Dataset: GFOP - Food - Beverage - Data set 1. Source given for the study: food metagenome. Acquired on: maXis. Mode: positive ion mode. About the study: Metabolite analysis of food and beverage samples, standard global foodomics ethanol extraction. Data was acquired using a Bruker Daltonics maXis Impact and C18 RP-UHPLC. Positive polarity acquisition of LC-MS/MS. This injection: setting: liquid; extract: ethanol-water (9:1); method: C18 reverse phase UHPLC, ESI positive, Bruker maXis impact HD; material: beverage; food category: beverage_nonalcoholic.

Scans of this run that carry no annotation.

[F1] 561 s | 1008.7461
307.2635: 100 / 308.2663: 21 / 133.0865: 14 / 263.2366: 10 /
245.2269: 7 / 177.1120: 7 / 89.0607: 7 / 309.2756: 6 /
195.1224: 6 / 239.1485: 4

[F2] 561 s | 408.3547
184.0730: 100 / 264.2683: 62 / 125.0004: 15 / 265.2737: 12 /
185.0788: 6 / 368.3921: 6 / 165.0912: 4 / 266.2736: 4 /
86.0988: 3 / 98.9844: 3

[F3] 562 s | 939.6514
307.2635: 100 / 308.2671: 19 / 263.2367: 13 / 133.0866: 11 /
245.2258: 9 / 309.2764: 8 / 177.1125: 7 / 305.9819: 7 /
89.0610: 4 / 95.0857: 4

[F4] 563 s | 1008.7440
307.2636: 100 / 308.2653: 19 / 133.0863: 16 / 263.2371: 12 /
177.1127: 9 / 309.2756: 6 / 245.2275: 5 / 89.0608: 5 /
195.1244: 4 / 351.2887: 3

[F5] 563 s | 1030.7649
307.2635: 100 / 308.2661: 20 / 133.0863: 12 / 263.2382: 7 /
245.2269: 7 / 89.0608: 6 / 309.2768: 6 / 177.1121: 5 /
283.1741: 3 / 1029.0172: 3

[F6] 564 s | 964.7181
307.2629: 100 / 308.2663: 21 / 133.0861: 12 / 263.2370: 11 /
245.2265: 8 / 309.2766: 8 / 177.1124: 6 / 89.0611: 5 /
264.2411: 3 / 239.1501: 3

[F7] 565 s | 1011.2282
307.2636: 100 / 1011.2256: 36 / 308.2656: 22 / 133.0869: 14 /
263.2364: 11 / 245.2271: 7 / 177.1118: 6 / 89.0613: 6 /
309.2740: 5 / 239.1508: 4

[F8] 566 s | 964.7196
307.2635: 100 / 308.2672: 21 / 133.0866: 13 / 263.2380: 12 /
245.2270: 7 / 309.2762: 7 / 177.1131: 6 / 89.0608: 3 /
109.1024: 3 / 195.1256: 3

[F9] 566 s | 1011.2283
307.2635: 100 / 1011.2255: 37 / 308.2664: 26 / 133.0864: 16 /
263.2367: 12 / 309.2759: 8 / 245.2282: 7 / 177.1118: 7 /
195.1225: 6 / 89.0602: 4

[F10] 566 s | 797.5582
184.0737: 100 / 307.2638: 36 / 308.2676: 7 / 797.5498: 7 /
185.0770: 6 / 133.0861: 5 / 263.2361: 4 / 177.1120: 3 /
780.5534: 2 / 125.0016: 2

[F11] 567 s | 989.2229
307.2632: 100 / 989.2120: 27 / 308.2661: 24 / 133.0863: 15 /
263.2365: 11 / 177.1125: 9 / 985.6613: 8 / 309.2765: 8 /
195.1230: 6 / 245.2253: 6

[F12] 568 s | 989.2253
307.2633: 100 / 989.2109: 28 / 308.2669: 23 / 133.0853: 12 /
263.2372: 11 / 177.1126: 7 / 309.2759: 7 / 985.6586: 7 /
195.1221: 6 / 245.2262: 6

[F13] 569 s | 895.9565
307.2627: 100 / 308.2661: 20 / 133.0857: 14 / 263.2375: 13 /
165.0914: 10 / 309.2766: 7 / 245.2262: 6 / 89.0610: 5 /
177.1126: 5 / 195.1224: 4

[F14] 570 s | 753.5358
307.2638: 100 / 308.2657: 20 / 599.5029: 18 / 133.0888: 16 /
245.2264: 9 / 177.1109: 9 / 263.2386: 8 / 699.4645: 8 /
89.0617: 7 / 699.9595: 5

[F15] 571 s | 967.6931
307.2638: 100 / 308.2671: 23 / 967.7014: 23 / 133.0865: 12 /
263.2368: 10 / 245.2269: 8 / 309.2768: 7 / 177.1134: 5 /
89.0611: 5 / 964.6379: 4

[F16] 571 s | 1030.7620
307.2631: 100 / 308.2671: 23 / 133.0868: 15 / 263.2377: 11 /
177.1129: 7 / 309.2751: 7 / 245.2266: 6 / 89.0608: 5 /
195.1231: 3 / 1029.0178: 3

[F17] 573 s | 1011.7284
307.2631: 100 / 1011.7248: 24 / 308.2668: 21 / 133.0868: 11 /
263.2363: 11 / 177.1118: 8 / 245.2270: 7 / 309.2753: 6 /
89.0605: 5 / 195.1238: 5

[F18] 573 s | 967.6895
307.2631: 100 / 967.6998: 24 / 308.2675: 22 / 133.0863: 12 /
263.2378: 12 / 245.2271: 7 / 309.2762: 7 / 177.1129: 5 /
95.0865: 3 / 964.9727: 3

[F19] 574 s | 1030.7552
307.2640: 100 / 308.2666: 22 / 133.0865: 12 / 263.2372: 9 /
309.2760: 7 / 177.1127: 7 / 245.2275: 7 / 89.0613: 6 /
195.1228: 4 / 289.2546: 3

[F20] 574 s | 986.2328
307.2632: 100 / 308.2670: 21 / 133.0865: 14 / 263.2374: 11 /
177.1127: 7 / 195.1238: 6 / 245.2267: 6 / 309.2761: 6 /
239.1494: 4 / 89.0606: 3

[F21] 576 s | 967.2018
307.2632: 100 / 967.1985: 36 / 308.2667: 25 / 133.0868: 13 /
263.2374: 13 / 309.2755: 8 / 245.2266: 6 / 177.1132: 5 /
89.0603: 4 / 964.6452: 4

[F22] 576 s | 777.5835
184.0736: 100 / 777.5856: 41 / 307.2633: 35 / 756.5541: 16 /
757.5609: 9 / 185.0762: 7 / 308.2664: 6 / 133.0872: 6 /
263.2360: 4 / 309.2765: 2

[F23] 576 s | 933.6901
307.2634: 100 / 308.2675: 21 / 133.0867: 15 / 263.2365: 11 /
309.2774: 8 / 245.2272: 7 / 177.1123: 7 / 89.0604: 4 /
195.1214: 4 / 504.4425: 4

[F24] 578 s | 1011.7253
307.2635: 100 / 1011.7263: 28 / 308.2670: 24 / 263.2364: 13 /
133.0868: 13 / 177.1121: 8 / 245.2267: 7 / 309.2754: 7 /
89.0614: 6 / 195.1229: 5

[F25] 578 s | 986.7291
307.2631: 100 / 308.2676: 22 / 133.0868: 14 / 263.2363: 11 /
309.2773: 8 / 177.1131: 7 / 245.2264: 6 / 195.1240: 5 /
89.0609: 5 / 984.9923: 5

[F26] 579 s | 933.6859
307.2634: 100 / 308.2664: 22 / 133.0865: 12 / 263.2365: 12 /
309.2760: 8 / 245.2273: 7 / 177.1113: 7 / 89.0607: 5 /
264.2412: 3 / 351.2868: 3

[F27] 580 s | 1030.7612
307.2637: 100 / 308.2664: 21 / 133.0863: 14 / 263.2375: 8 /
177.1125: 6 / 309.2772: 5 / 245.2277: 5 / 89.0613: 4 /
239.1496: 3 / 195.1226: 3

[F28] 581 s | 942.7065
307.2634: 100 / 308.2668: 21 / 263.2367: 11 / 133.0862: 10 /
245.2272: 7 / 309.2765: 7 / 177.1124: 6 / 940.9628: 4 /
89.0615: 3 / 264.2382: 2

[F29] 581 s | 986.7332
307.2634: 100 / 308.2672: 23 / 133.0863: 14 / 263.2377: 9 /
177.1118: 8 / 309.2767: 7 / 245.2261: 5 / 195.1245: 5 /
89.0608: 4 / 239.1493: 4

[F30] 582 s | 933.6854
307.2633: 100 / 308.2664: 21 / 263.2369: 13 / 133.0862: 12 /
309.2766: 8 / 245.2271: 7 / 177.1122: 7 / 89.0613: 4 /
195.1230: 3 / 264.2413: 3
